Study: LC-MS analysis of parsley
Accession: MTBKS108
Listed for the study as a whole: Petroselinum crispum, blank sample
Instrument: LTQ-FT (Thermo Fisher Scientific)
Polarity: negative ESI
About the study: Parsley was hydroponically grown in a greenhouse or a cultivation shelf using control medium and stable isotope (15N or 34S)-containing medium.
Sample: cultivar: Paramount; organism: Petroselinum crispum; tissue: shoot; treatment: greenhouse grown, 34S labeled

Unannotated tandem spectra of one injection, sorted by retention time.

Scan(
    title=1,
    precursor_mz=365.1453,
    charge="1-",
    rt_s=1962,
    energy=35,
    mass=np.array([113.0182, 124.9811, 158.9817, 161.0140, 188.9907, 191.0230, 201.2471, 233.0661, 293.1821, 347.1124]),
    abundance=np.array([35, 38, 17, 185, 33, 21, 20, 999, 64, 15])
)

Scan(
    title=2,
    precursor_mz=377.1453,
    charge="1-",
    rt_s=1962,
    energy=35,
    mass=np.array([122.9817, 141.0287, 152.9875, 155.1892, 171.0898, 179.0920, 197.0571, 215.1696, 333.1915, 359.1884]),
    abundance=np.array([115, 214, 74, 15, 47, 78, 102, 999, 27, 112])
)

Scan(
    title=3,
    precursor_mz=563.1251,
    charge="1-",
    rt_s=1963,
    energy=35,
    mass=np.array([519.1722]),
    abundance=np.array([999])
)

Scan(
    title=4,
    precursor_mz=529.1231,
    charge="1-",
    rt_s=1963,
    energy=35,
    mass=np.array([338.9696, 352.1967, 388.1078, 404.4700, 431.1612, 442.2221, 483.3478, 485.1063, 493.1658, 511.3585]),
    abundance=np.array([102, 158, 196, 156, 141, 260, 639, 999, 309, 590])
)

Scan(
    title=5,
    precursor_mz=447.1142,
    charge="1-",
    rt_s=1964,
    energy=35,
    mass=np.array([151.0002, 152.0143, 160.9997, 162.9901, 177.0108, 179.0121, 207.1141, 271.1503, 315.1898, 403.1647]),
    abundance=np.array([236, 432, 185, 450, 303, 317, 305, 478, 999, 214])
)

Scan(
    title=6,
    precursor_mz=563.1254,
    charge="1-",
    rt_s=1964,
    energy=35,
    mass=np.array([519.1422]),
    abundance=np.array([999])
)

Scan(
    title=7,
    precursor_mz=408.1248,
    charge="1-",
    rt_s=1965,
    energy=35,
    mass=np.array([142.9816, 179.0731, 254.0544, 272.1019, 279.0938, 290.0522, 308.1368, 348.1667, 389.3984, 390.1563]),
    abundance=np.array([85, 140, 780, 999, 47, 178, 862, 87, 148, 324])
)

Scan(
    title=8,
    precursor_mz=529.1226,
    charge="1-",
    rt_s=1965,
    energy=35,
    mass=np.array([254.9451, 352.3403, 364.3701, 442.0646, 443.2265, 461.0713, 483.2229, 485.4085, 510.2502, 511.4332]),
    abundance=np.array([390, 406, 434, 999, 932, 520, 998, 619, 686, 952])
)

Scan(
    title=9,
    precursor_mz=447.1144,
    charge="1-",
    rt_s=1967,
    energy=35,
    mass=np.array([151.0426, 152.0232, 161.0511, 163.0365, 177.0981, 178.9915, 207.1104, 271.1450, 315.0724, 403.2164]),
    abundance=np.array([214, 438, 192, 454, 238, 276, 246, 503, 999, 222])
)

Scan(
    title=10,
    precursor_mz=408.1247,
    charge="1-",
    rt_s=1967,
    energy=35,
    mass=np.array([143.1168, 179.1583, 210.1978, 254.1389, 272.1199, 279.1723, 290.1807, 308.0019, 361.0935, 390.2312]),
    abundance=np.array([48, 105, 96, 766, 999, 55, 127, 869, 46, 292])
)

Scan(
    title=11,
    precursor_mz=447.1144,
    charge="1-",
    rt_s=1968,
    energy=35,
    mass=np.array([151.9403, 153.0202, 163.0863, 164.0951, 178.0642, 272.1274, 315.0843, 316.0316, 404.1991, 430.1724]),
    abundance=np.array([621, 356, 483, 244, 228, 427, 511, 999, 359, 296])
)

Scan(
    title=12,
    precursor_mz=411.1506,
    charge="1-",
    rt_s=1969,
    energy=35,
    mass=np.array([148.8640, 166.9956, 231.1841, 277.0457, 278.2453, 279.2486, 293.1154, 365.2587, 375.1210, 393.2789]),
    abundance=np.array([20, 23, 18, 30, 116, 191, 29, 999, 27, 69])
)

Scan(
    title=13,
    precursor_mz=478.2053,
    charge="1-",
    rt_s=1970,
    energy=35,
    mass=np.array([419.2556]),
    abundance=np.array([999])
)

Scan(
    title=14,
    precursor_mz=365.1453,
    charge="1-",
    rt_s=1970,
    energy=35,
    mass=np.array([112.9174, 124.9357, 126.0938, 160.1650, 160.9257, 162.0077, 233.0261, 234.1154, 292.9015, 294.2096]),
    abundance=np.array([28, 40, 29, 36, 183, 158, 547, 999, 51, 70])
)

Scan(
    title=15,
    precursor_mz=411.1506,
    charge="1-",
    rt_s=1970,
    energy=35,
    mass=np.array([162.1745, 258.2103, 279.1279, 328.4087, 335.1472, 353.0868, 366.2688, 371.7276, 393.3935, 395.0055]),
    abundance=np.array([117, 140, 589, 432, 115, 148, 999, 201, 159, 131])
)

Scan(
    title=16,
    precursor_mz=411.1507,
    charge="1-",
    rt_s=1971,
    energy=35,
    mass=np.array([160.9818, 279.1490, 365.1009]),
    abundance=np.array([11, 25, 999])
)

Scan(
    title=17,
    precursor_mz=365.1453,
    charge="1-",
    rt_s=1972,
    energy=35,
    mass=np.array([112.9489, 124.9332, 131.0189, 142.9293, 160.8947, 161.9939, 191.1484, 233.0247, 234.1060, 294.0496]),
    abundance=np.array([45, 30, 23, 30, 154, 68, 37, 698, 999, 61])
)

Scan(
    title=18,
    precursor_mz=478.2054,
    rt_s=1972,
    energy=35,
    mass=np.array([419.1728, 460.3577]),
    abundance=np.array([999, 10])
)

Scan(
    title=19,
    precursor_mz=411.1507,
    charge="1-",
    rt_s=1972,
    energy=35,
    mass=np.array([162.1212, 268.1890, 279.2136, 293.1774, 293.7988, 328.1973, 366.1932, 368.3620, 369.1931, 395.1181]),
    abundance=np.array([146, 116, 147, 115, 61, 116, 999, 277, 84, 453])
)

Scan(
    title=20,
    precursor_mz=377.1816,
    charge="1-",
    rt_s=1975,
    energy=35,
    mass=np.array([123.1209, 141.0918, 143.1658, 153.0052, 179.0252, 197.1274, 215.1167, 248.2510, 305.0170, 359.2592]),
    abundance=np.array([66, 170, 41, 99, 43, 91, 999, 29, 40, 177])
)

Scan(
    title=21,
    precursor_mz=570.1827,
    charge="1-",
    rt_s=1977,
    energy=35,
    mass=np.array([160.0491, 204.1055, 407.1586, 408.0508, 472.3751, 480.1094, 524.1211, 526.3986, 551.2991, 552.1787]),
    abundance=np.array([110, 999, 297, 159, 97, 117, 92, 128, 100, 93])
)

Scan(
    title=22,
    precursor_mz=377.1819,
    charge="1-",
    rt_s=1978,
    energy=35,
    mass=np.array([123.0782, 141.0830, 153.0877, 171.1094, 179.0788, 197.0363, 215.0391, 295.2667, 331.2820, 359.4014]),
    abundance=np.array([47, 183, 64, 37, 35, 90, 999, 37, 28, 52])
)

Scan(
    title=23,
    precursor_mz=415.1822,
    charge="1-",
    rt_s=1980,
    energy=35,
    mass=np.array([179.1543, 235.0376, 253.0889, 257.2282, 328.1927, 369.0132, 371.0974, 377.3866, 385.2746, 397.2813]),
    abundance=np.array([83, 57, 999, 38, 34, 35, 154, 63, 45, 215])
)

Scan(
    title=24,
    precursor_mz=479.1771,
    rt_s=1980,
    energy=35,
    mass=np.array([192.9987, 235.1993, 337.1700, 363.2567, 419.2184, 420.1785, 461.2516]),
    abundance=np.array([84, 21, 36, 12, 999, 140, 19])
)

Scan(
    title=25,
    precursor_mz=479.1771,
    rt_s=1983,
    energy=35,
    mass=np.array([174.9618, 193.0003, 235.1074, 337.1805, 347.3138, 363.3053, 419.2373, 420.2917, 461.1447]),
    abundance=np.array([12, 127, 40, 70, 12, 14, 999, 218, 30])
)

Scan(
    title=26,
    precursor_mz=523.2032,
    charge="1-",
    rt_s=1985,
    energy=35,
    mass=np.array([343.1879, 361.1403, 391.3047, 405.3425, 461.2718, 463.3080, 477.2571, 503.3842, 505.1987, 508.0580]),
    abundance=np.array([280, 206, 149, 268, 215, 288, 912, 151, 999, 171])
)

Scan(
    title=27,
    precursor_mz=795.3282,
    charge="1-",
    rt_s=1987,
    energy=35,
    mass=np.array([315.3114, 427.0424, 435.1154, 600.2156, 666.3544, 709.4070, 730.9484, 751.2574, 765.3409, 777.3574]),
    abundance=np.array([187, 177, 296, 167, 246, 233, 171, 370, 291, 999])
)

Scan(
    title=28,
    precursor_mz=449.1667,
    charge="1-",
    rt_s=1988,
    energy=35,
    mass=np.array([271.1628, 289.1587, 331.1368, 335.2707, 345.1438, 362.8335, 364.2783, 377.3094, 405.1513, 433.1194]),
    abundance=np.array([19, 91, 20, 124, 144, 20, 11, 18, 999, 155])
)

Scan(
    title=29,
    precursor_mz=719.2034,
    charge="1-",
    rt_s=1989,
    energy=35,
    mass=np.array([359.1843, 493.4540, 502.8029, 542.3621, 545.0505, 545.6634, 674.0454, 675.1589, 681.4510, 687.9004]),
    abundance=np.array([999, 12, 16, 30, 38, 15, 12, 289, 21, 32])
)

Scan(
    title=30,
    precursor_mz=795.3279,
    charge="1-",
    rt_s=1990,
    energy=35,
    mass=np.array([571.4246, 619.2837, 666.3455, 669.8167, 677.9603, 749.2269, 750.4980, 751.3821, 758.9764, 777.2582]),
    abundance=np.array([337, 276, 349, 430, 328, 250, 228, 361, 480, 999])
)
